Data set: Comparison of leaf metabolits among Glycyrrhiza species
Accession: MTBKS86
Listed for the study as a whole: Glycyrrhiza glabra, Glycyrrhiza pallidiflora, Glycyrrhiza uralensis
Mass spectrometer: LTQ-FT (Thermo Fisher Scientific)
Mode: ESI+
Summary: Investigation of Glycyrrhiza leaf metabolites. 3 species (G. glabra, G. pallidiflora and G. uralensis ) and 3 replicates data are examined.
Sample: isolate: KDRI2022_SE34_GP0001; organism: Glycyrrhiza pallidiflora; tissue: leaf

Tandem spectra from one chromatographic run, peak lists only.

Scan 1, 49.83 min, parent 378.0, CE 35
'310.0': 999

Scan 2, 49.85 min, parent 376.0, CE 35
'308.0': 999

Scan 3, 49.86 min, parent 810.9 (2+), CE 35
'1222.6': 76
'1221.6': 128
'1166.6': 29
'1165.6': 166
'1164.5': 275
'1066.5': 68
'1065.5': 114
'995.4': 26
'994.4': 68
'801.8': 53
'793.9': 76
'793.1': 105
'789.0': 29
'788.1': 311
'780.3': 28
'737.0': 776
'736.4': 999
'727.7': 77
'723.1': 124
'722.4': 126
'681.0': 74
'680.1': 856
'671.1': 32
'666.8': 32
'666.1': 209
'538.2': 28
'456.3': 30
'308.2': 46

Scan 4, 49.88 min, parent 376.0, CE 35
'308.0': 999

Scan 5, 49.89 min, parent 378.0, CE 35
'310.0': 999

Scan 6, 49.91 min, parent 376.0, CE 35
'308.0': 999

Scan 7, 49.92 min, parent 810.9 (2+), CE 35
'1222.6': 80
'1221.6': 136
'1166.4': 47
'1165.6': 171
'1164.6': 326
'1066.5': 60
'1065.4': 147
'995.6': 37
'994.4': 78
'801.6': 66
'794.1': 52
'793.2': 179
'788.2': 336
'737.0': 920
'736.3': 999
'728.6': 30
'727.6': 76
'723.5': 32
'722.6': 271
'680.5': 449
'679.8': 517
'671.2': 37
'666.5': 92
'665.9': 151
'538.3': 30
'456.1': 36
'439.3': 33
'308.2': 58

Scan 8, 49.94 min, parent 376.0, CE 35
'308.0': 999

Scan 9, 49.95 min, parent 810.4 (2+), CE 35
'1222.5': 70
'1221.6': 128
'1166.6': 27
'1165.6': 146
'1164.5': 280
'1066.5': 72
'1065.5': 113
'995.5': 26
'994.5': 68
'802.0': 27
'801.4': 25
'794.0': 45
'793.3': 142
'789.0': 31
'788.1': 285
'737.0': 752
'736.4': 999
'728.6': 34
'727.7': 77
'723.0': 116
'722.4': 137
'680.5': 379
'679.9': 525
'666.1': 239
'626.3': 29
'538.3': 31
'456.2': 26
'308.2': 40

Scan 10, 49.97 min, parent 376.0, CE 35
'308.0': 999

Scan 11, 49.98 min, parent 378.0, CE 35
'309.9': 999

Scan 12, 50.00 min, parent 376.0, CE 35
'308.0': 999

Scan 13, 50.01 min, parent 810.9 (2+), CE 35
'1358.7': 17
'1222.6': 45
'1221.6': 68
'1165.6': 90
'1164.5': 170
'1066.5': 31
'1065.5': 73
'995.6': 16
'994.4': 41
'801.6': 26
'794.1': 30
'793.3': 62
'789.0': 18
'788.1': 183
'737.5': 80
'736.6': 999
'728.0': 32
'727.4': 22
'723.5': 15
'722.6': 134
'680.5': 216
'679.9': 345
'671.6': 15
'666.1': 132
'538.3': 17
'456.2': 22
'439.3': 14
'308.2': 21

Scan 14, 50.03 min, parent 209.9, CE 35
'195.3': 45
'194.0': 41
'193.0': 21
'192.2': 60
'190.9': 67
'183.1': 73
'182.2': 387
'181.1': 578
'180.1': 134
'178.6': 56
'173.2': 19
'172.3': 51
'169.0': 307
'167.9': 999
'166.2': 107
'165.3': 16
'163.3': 25
'150.1': 18
'145.7': 19
'142.2': 58
'140.0': 35
'127.1': 79
'114.1': 35
'112.0': 19
'109.2': 26
'98.2': 36
'93.2': 32
'86.2': 737

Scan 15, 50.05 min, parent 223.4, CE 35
'206.1': 25
'205.1': 157
'197.9': 16
'196.9': 345
'196.0': 64
'194.9': 999
'193.0': 13
'189.1': 15
'188.0': 334
'187.0': 489
'181.0': 27
'179.9': 52
'160.0': 134
'159.0': 691
'152.1': 13
'151.1': 29
'110.1': 13

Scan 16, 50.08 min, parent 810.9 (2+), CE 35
'1358.6': 14
'1222.6': 43
'1221.6': 84
'1166.6': 19
'1165.6': 97
'1164.5': 167
'1066.5': 36
'1065.5': 75
'995.5': 20
'994.5': 37
'801.7': 33
'794.0': 32
'793.1': 78
'789.0': 20
'788.1': 192
'780.2': 18
'737.4': 73
'736.6': 999
'728.6': 15
'727.7': 50
'722.6': 142
'680.5': 232
'679.9': 362
'666.1': 147
'538.3': 16
'456.2': 17
'439.1': 19
'308.2': 26

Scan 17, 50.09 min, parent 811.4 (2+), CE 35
'1223.6': 21
'1222.6': 62
'1221.6': 59
'1166.5': 45
'1165.5': 144
'1164.5': 149
'1066.5': 52
'1065.5': 69
'995.5': 25
'994.5': 34
'801.7': 63
'794.1': 61
'793.4': 53
'792.8': 22
'789.0': 51
'788.2': 184
'737.5': 216
'736.6': 999
'728.4': 19
'727.8': 43
'723.5': 27
'722.7': 149
'681.0': 104
'680.2': 568
'666.5': 108
'665.8': 68
'456.2': 20
'308.2': 30

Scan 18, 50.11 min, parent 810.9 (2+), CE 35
'1222.5': 49
'1221.5': 66
'1165.6': 90
'1164.5': 170
'1066.5': 40
'1065.5': 78
'995.5': 21
'994.4': 40
'802.1': 17
'793.6': 66
'793.0': 43
'788.5': 89
'787.9': 124
'737.4': 68
'736.6': 999
'728.5': 16
'727.7': 50
'722.6': 145
'680.9': 40
'680.1': 517
'666.5': 57
'665.9': 77
'626.3': 15
'555.3': 15
'538.4': 16
'456.3': 16
'439.2': 19
'308.1': 20

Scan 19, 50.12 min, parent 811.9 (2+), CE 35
'1223.6': 38
'1222.6': 92
'1221.6': 27
'1167.6': 19
'1166.6': 84
'1165.6': 201
'1164.5': 81
'1067.5': 32
'1066.5': 78
'1065.5': 49
'995.5': 39
'994.4': 25
'802.2': 91
'794.5': 53
'793.7': 95
'789.5': 28
'788.6': 259
'737.5': 527
'736.8': 999
'728.2': 63
'723.0': 192
'681.5': 65
'680.4': 668
'667.1': 71
'666.3': 117
'456.2': 22
'439.2': 18
'308.2': 26

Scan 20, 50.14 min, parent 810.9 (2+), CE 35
'1358.7': 15
'1222.5': 46
'1221.5': 81
'1166.6': 17
'1165.6': 101
'1164.5': 181
'1066.5': 40
'1065.5': 79
'995.6': 25
'994.5': 46
'801.7': 36
'794.0': 40
'793.3': 72
'789.0': 18
'788.1': 177
'737.5': 56
'736.6': 999
'727.7': 59
'722.6': 164
'681.1': 53
'680.1': 496
'671.2': 18
'667.0': 14
'666.1': 162
'555.4': 16
'456.2': 18
'439.2': 19
'308.2': 21

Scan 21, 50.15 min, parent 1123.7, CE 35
'1105.6': 244
'1095.7': 32
'1066.6': 31
'1065.6': 999
'1061.7': 13
'1037.6': 42
'994.6': 72
'948.6': 13
'898.6': 15
'863.4': 28

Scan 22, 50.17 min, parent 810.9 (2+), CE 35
'1222.6': 79
'1221.6': 113
'1166.6': 36
'1165.6': 150
'1164.5': 296
'1136.6': 24
'1066.5': 58
'1065.5': 133
'995.5': 34
'994.5': 64
'801.7': 53
'794.0': 51
'793.1': 132
'789.0': 21
'788.1': 290
'737.0': 687
'736.3': 999
'727.7': 95
'723.0': 110
'722.4': 132
'680.5': 380
'679.9': 527
'667.1': 22
'666.1': 211
'538.4': 24
'456.2': 35
'439.1': 25
'308.2': 41

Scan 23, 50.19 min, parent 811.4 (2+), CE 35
'1223.6': 23
'1222.6': 52
'1221.6': 49
'1166.6': 49
'1165.6': 125
'1164.5': 130
'1066.5': 58
'1065.5': 54
'995.5': 29
'994.4': 33
'802.1': 49
'794.5': 21
'793.8': 50
'793.2': 40
'789.0': 50
'788.2': 138
'737.5': 167
'736.7': 999
'728.5': 31
'727.8': 47
'723.5': 25
'722.7': 112
'680.5': 369
'679.8': 218
'666.6': 99
'665.9': 48
'538.2': 20
'308.2': 24

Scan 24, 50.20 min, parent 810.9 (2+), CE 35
'1222.6': 39
'1221.6': 67
'1166.6': 15
'1165.6': 79
'1164.6': 171
'1066.5': 31
'1065.5': 72
'995.4': 19
'994.5': 32
'801.7': 34
'794.0': 28
'793.2': 76
'789.0': 19
'788.1': 173
'780.3': 13
'736.6': 999
'728.4': 13
'727.7': 41
'722.6': 137
'680.5': 239
'679.8': 280
'667.0': 15
'666.1': 140
'555.4': 14
'538.3': 14
'456.3': 18
'439.2': 21
'308.2': 23

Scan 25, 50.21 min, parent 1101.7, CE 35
'1083.6': 321
'1073.5': 28
'1043.4': 173
'988.5': 43
'970.6': 56
'892.5': 49
'891.4': 66
'873.6': 18
'859.5': 22
'834.4': 24
'833.4': 16
'745.3': 27
'665.3': 999
'647.3': 285
'637.4': 16
'632.4': 46
'607.3': 80
'598.3': 30
'536.3': 19
'514.3': 31
'504.3': 39
'486.3': 72
'485.3': 177
'456.2': 17
'391.3': 34
'372.2': 15
'357.3': 25
'339.3': 63

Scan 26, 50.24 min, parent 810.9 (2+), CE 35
'1358.6': 30
'1222.6': 71
'1221.6': 106
'1165.6': 153
'1164.5': 291
'1066.5': 55
'1065.5': 122
'995.5': 36
'994.4': 74
'801.6': 54
'794.1': 56
'793.3': 132
'788.9': 31
'788.1': 287
'737.0': 680
'736.4': 999
'728.5': 24
'727.7': 69
'722.6': 194
'681.1': 52
'680.1': 855
'671.2': 22
'666.9': 33
'666.1': 221
'538.3': 28
'456.1': 30
'421.3': 23
'308.3': 40

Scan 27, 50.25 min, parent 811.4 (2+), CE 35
'1222.6': 58
'1221.6': 54
'1166.6': 36
'1165.5': 126
'1164.5': 142
'1066.5': 48
'1065.5': 64
'995.5': 25
'994.5': 34
'802.0': 47
'801.4': 18
'794.0': 55
'793.2': 55
'789.0': 52
'788.2': 173
'737.5': 162
'736.7': 999
'728.1': 49
'723.6': 21
'722.7': 142
'681.4': 20
'680.5': 344
'679.8': 227
'667.0': 28
'666.2': 124
'538.3': 17
'456.2': 20
'308.2': 24

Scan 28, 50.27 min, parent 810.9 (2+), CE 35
'1222.6': 45
'1221.5': 72
'1166.7': 15
'1165.6': 100
'1164.5': 172
'1066.6': 37
'1065.5': 78
'995.4': 19
'994.5': 43
'801.6': 30
'794.1': 30
'793.2': 82
'789.0': 15
'788.1': 172
'737.4': 87
'736.6': 999
'728.1': 41
'727.4': 23
'722.7': 139
'680.5': 235
'679.8': 313
'671.2': 15
'666.5': 55
'665.9': 100
'626.4': 17
'538.2': 23
'456.3': 16
'308.2': 24

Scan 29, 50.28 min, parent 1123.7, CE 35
'1105.7': 242
'1095.6': 38
'1066.6': 31
'1065.6': 999
'1061.7': 19
'1037.6': 40
'994.6': 78
'948.7': 13
'898.6': 16
'863.5': 22

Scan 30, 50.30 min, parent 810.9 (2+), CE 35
'1358.6': 18
'1222.6': 43
'1221.6': 64
'1166.5': 16
'1165.6': 91
'1164.5': 163
'1066.5': 49
'1065.5': 77
'995.5': 17
'994.5': 41
'801.7': 26
'793.7': 81
'793.0': 48
'788.5': 96
'787.9': 86
'737.4': 94
'736.6': 999
'727.8': 52
'723.1': 67
'722.4': 86
'680.4': 284
'679.8': 296
'666.1': 130
'626.3': 16
'456.2': 16
'439.2': 17
'421.3': 16
'308.2': 27

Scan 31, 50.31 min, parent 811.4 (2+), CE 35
'1222.6': 86
'1221.6': 112
'1166.6': 48
'1165.6': 190
'1164.6': 263
'1066.5': 69
'1065.5': 117
'995.5': 41
'994.4': 61
'801.8': 98
'793.7': 154
'792.8': 42
'789.0': 84
'788.2': 312
'738.0': 42
'737.0': 999
'736.4': 933
'728.7': 36
'727.8': 78
'723.5': 42
'722.7': 234
'680.6': 514
'679.9': 455
'671.7': 39
'667.1': 48
'666.1': 206
'456.3': 32
'308.2': 40

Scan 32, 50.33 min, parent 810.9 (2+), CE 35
'1358.6': 24
'1222.6': 59
'1221.5': 99
'1166.6': 33
'1165.6': 144
'1164.5': 293
'1066.5': 66
'1065.5': 127
'995.5': 38
'994.5': 57
'801.7': 74
'794.0': 55
'793.4': 100
'792.8': 35
'789.0': 31
'788.2': 268
'737.0': 722
'736.4': 999
'728.5': 25
'727.7': 71
'722.6': 197
'680.5': 332
'679.8': 531
'666.1': 207
'538.3': 24
'456.2': 24
'439.2': 24
'308.2': 29

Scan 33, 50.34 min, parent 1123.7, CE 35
'1105.6': 236
'1095.6': 37
'1066.7': 27
'1065.6': 999
'1061.7': 16
'1037.6': 41
'994.6': 74
'948.6': 15
'898.6': 16
'863.5': 23

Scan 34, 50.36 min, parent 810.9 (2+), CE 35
'1358.7': 16
'1222.6': 42
'1221.6': 67
'1166.6': 19
'1165.6': 96
'1164.5': 171
'1066.4': 38
'1065.5': 83
'995.5': 22
'994.4': 31
'801.9': 19
'801.3': 18
'793.6': 67
'792.9': 43
'789.0': 23
'788.1': 195
'780.4': 16
'737.5': 84
'736.6': 999
'727.7': 40
'723.6': 15
'722.7': 162
'681.0': 49
'680.1': 539
'666.1': 164
'538.3': 21
'456.2': 22
'308.2': 25

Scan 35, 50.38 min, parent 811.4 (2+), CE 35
'1222.6': 51
'1221.6': 62
'1166.6': 29
'1165.6': 106
'1164.5': 157
'1066.5': 41
'1065.5': 64
'995.5': 22
'994.4': 35
'801.8': 54
'793.7': 80
'792.8': 23
'789.0': 33
'788.2': 176
'737.5': 138
'736.6': 999
'728.5': 23
'727.8': 37
'723.5': 20
'722.7': 133
'681.0': 71
'680.1': 501
'667.0': 23
'666.1': 127
'538.2': 19
'456.2': 19
'439.3': 16
'308.2': 23

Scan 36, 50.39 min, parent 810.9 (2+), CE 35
'1222.6': 40
'1221.6': 81
'1165.5': 89
'1164.5': 176
'1066.4': 39
'1065.5': 75
'995.5': 24
'994.5': 34
'801.7': 35
'794.1': 25
'793.4': 60
'792.7': 22
'788.6': 82
'787.9': 126
'736.6': 999
'728.6': 16
'727.7': 53
'723.1': 64
'722.4': 96
'681.0': 52
'680.1': 484
'666.9': 13
'666.1': 162
'555.3': 13
'538.3': 16
'456.2': 22
'439.2': 14
'308.2': 25

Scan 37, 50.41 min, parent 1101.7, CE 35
'1083.7': 309
'1073.6': 30
'1043.5': 164
'988.5': 45
'970.5': 58
'892.4': 64
'891.3': 65
'875.3': 15
'873.4': 14
'859.4': 19
'834.4': 25
'745.4': 33
'712.5': 16
'665.3': 999
'647.3': 326
'632.3': 31
'619.3': 17
'607.3': 102
'598.4': 41
'536.3': 17
'514.3': 23
'504.4': 46
'486.3': 78
'485.3': 169
'391.2': 32
'372.2': 32
'357.3': 21
'339.2': 58

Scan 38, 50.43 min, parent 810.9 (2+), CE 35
'1222.6': 37
'1221.5': 60
'1166.7': 16
'1165.6': 88
'1164.6': 161
'1066.6': 36
'1065.5': 66
'995.5': 23
'994.5': 41
'801.7': 39
'794.1': 32
'793.2': 85
'789.0': 18
'788.1': 143
'736.6': 999
'727.6': 44
'722.7': 133
'680.9': 59
'680.0': 455
'671.2': 21
'667.0': 14
'666.1': 124
'609.4': 13
'538.0': 13
'456.2': 16
'439.2': 14
'421.4': 15
'308.2': 21

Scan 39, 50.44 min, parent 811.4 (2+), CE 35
'1222.5': 52
'1221.5': 61
'1166.6': 39
'1165.5': 119
'1164.5': 142
'1066.5': 57
'1065.5': 67
'995.5': 26
'994.5': 37
'801.7': 49
'794.1': 56
'793.3': 58
'789.0': 38
'788.2': 181
'737.5': 162
'736.7': 999
'728.5': 21
'727.8': 39
'723.5': 28
'722.7': 122
'681.5': 19
'680.5': 313
'679.9': 225
'666.6': 84
'665.9': 59
'555.3': 15
'439.3': 15
'308.2': 24

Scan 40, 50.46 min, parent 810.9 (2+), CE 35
'1222.7': 53
'1221.6': 72
'1166.5': 24
'1165.6': 96
'1164.5': 167
'1066.5': 37
'1065.5': 79
'995.5': 21
'994.5': 38
'801.7': 33
'793.6': 79
'792.8': 29
'789.1': 15
'788.1': 190
'780.3': 19
'737.5': 84
'736.6': 999
'728.6': 20
'727.7': 43
'723.1': 77
'722.4': 86
'680.5': 263
'679.8': 297
'666.1': 134
'609.4': 15
'538.4': 17
'456.2': 19
'308.2': 28

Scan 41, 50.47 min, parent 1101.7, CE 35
'1083.6': 298
'1073.5': 20
'1043.4': 160
'988.5': 31
'970.5': 52
'892.5': 48
'891.4': 69
'875.4': 15
'859.4': 17
'834.4': 18
'833.5': 16
'745.4': 35
'712.3': 14
'665.4': 999
'647.3': 270
'632.4': 28
'619.4': 21
'607.2': 99
'598.4': 20
'536.3': 23
'514.4': 21
'504.3': 43
'486.3': 68
'485.3': 160
'391.2': 21
'372.1': 21
'357.3': 15
'339.2': 60

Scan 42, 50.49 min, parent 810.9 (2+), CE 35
'1222.6': 45
'1221.6': 82
'1166.6': 21
'1165.6': 81
'1164.5': 161
'1066.5': 35
'1065.5': 62
'995.5': 22
'994.4': 29
'801.5': 35
'793.4': 96
'789.0': 19
'788.1': 145
'779.3': 13
'737.5': 80
'736.6': 999
'727.8': 45
'723.4': 17
'722.6': 140
'681.0': 56
'680.1': 426
'671.1': 15
'666.0': 141
'538.4': 16
'456.2': 14
'439.1': 15
'421.3': 13
'308.2': 27

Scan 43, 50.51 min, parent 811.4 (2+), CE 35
'1223.6': 18
'1222.6': 49
'1221.6': 53
'1166.6': 34
'1165.6': 105
'1164.5': 154
'1066.5': 47
'1065.5': 67
'995.5': 28
'994.5': 36
'801.7': 56
'794.1': 41
'793.3': 78
'788.6': 134
'787.9': 93
'737.5': 160
'736.6': 999
'727.8': 52
'723.5': 23
'722.7': 127
'681.0': 77
'680.1': 506
'667.0': 27
'666.1': 116
'538.3': 16
'456.2': 18
'439.3': 17
'308.2': 22

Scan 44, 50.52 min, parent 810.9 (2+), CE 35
'1358.6': 15
'1222.6': 41
'1221.6': 68
'1165.6': 90
'1164.6': 165
'1066.5': 34
'1065.5': 72
'995.5': 13
'994.5': 37
'801.7': 32
'794.0': 23
'793.3': 73
'788.9': 17
'788.1': 183
'780.3': 15
'736.6': 999
'728.6': 13
'727.7': 54
'722.7': 147
'680.5': 219
'679.9': 310
'667.0': 12
'666.1': 124
'538.3': 13
'456.2': 22
'439.2': 16
'421.3': 12
'308.2': 27

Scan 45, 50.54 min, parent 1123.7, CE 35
'1105.7': 250
'1095.6': 31
'1066.7': 31
'1065.6': 999
'1061.7': 13
'1037.6': 40
'994.6': 72
'948.6': 12
'898.6': 19
'863.4': 24

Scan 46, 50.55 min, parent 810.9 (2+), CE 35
'1222.6': 48
'1221.6': 75
'1166.7': 16
'1165.5': 95
'1164.5': 188
'1136.6': 15
'1066.5': 33
'1065.5': 81
'995.6': 20
'994.5': 47
'801.7': 36
'793.6': 99
'792.8': 30
'788.9': 15
'788.1': 206
'737.4': 78
'736.6': 999
'728.5': 18
'727.7': 54
'722.7': 142
'680.5': 285
'679.8': 302
'671.2': 17
'666.5': 66
'665.9': 85
'538.4': 19
'456.3': 18
'308.2': 23

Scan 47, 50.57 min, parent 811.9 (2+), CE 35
'1223.6': 49
'1222.6': 86
'1221.6': 30
'1166.6': 100
'1165.6': 212
'1164.5': 85
'1067.5': 38
'1066.5': 76
'1065.5': 47
'995.5': 46
'994.6': 26
'802.3': 98
'794.6': 51
'793.7': 117
'789.5': 46
'788.7': 277
'780.4': 24
'737.5': 614
'736.8': 999
'728.5': 74
'723.6': 111
'722.8': 119
'681.0': 318
'680.3': 535
'667.5': 26
'666.6': 150
'665.8': 41
'308.3': 29

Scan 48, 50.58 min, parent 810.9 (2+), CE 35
'1222.5': 48
'1221.6': 73
'1165.6': 94
'1164.5': 186
'1066.5': 41
'1065.5': 69
'995.5': 16
'994.5': 43
'801.7': 37
'794.0': 39
'793.3': 65
'792.7': 19
'788.5': 85
'787.9': 105
'737.4': 75
'736.6': 999
'728.6': 16
'727.7': 44
'723.6': 14
'722.6': 150
'681.0': 40
'680.1': 538
'671.7': 16
'666.1': 135
'538.3': 16
'456.2': 26
'439.2': 16
'308.2': 29

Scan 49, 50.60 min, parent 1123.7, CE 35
'1106.6': 11
'1105.7': 250
'1095.7': 35
'1066.7': 33
'1065.6': 999
'1061.7': 15
'1037.6': 40
'994.6': 75
'948.6': 12
'898.5': 18
'863.5': 22

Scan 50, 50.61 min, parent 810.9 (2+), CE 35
'1222.6': 39
'1221.6': 59
'1166.6': 18
'1165.6': 91
'1164.5': 182
'1066.4': 32
'1065.5': 87
'994.5': 39
'802.1': 18
'801.4': 18
'793.9': 22
'793.2': 83
'788.5': 88
'787.9': 120
'737.5': 92
'736.6': 999
'727.7': 54
'723.0': 90
'722.4': 50
'680.5': 254
'679.9': 346
'666.9': 26
'666.1': 140
'555.4': 16
'538.4': 15
'456.2': 17
'439.4': 14
'308.2': 25

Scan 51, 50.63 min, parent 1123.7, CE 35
'1105.6': 243
'1095.7': 34
'1066.7': 29
'1065.6': 999
'1061.7': 14
'1037.6': 40
'994.6': 72
'948.6': 16
'898.6': 16
'863.4': 29
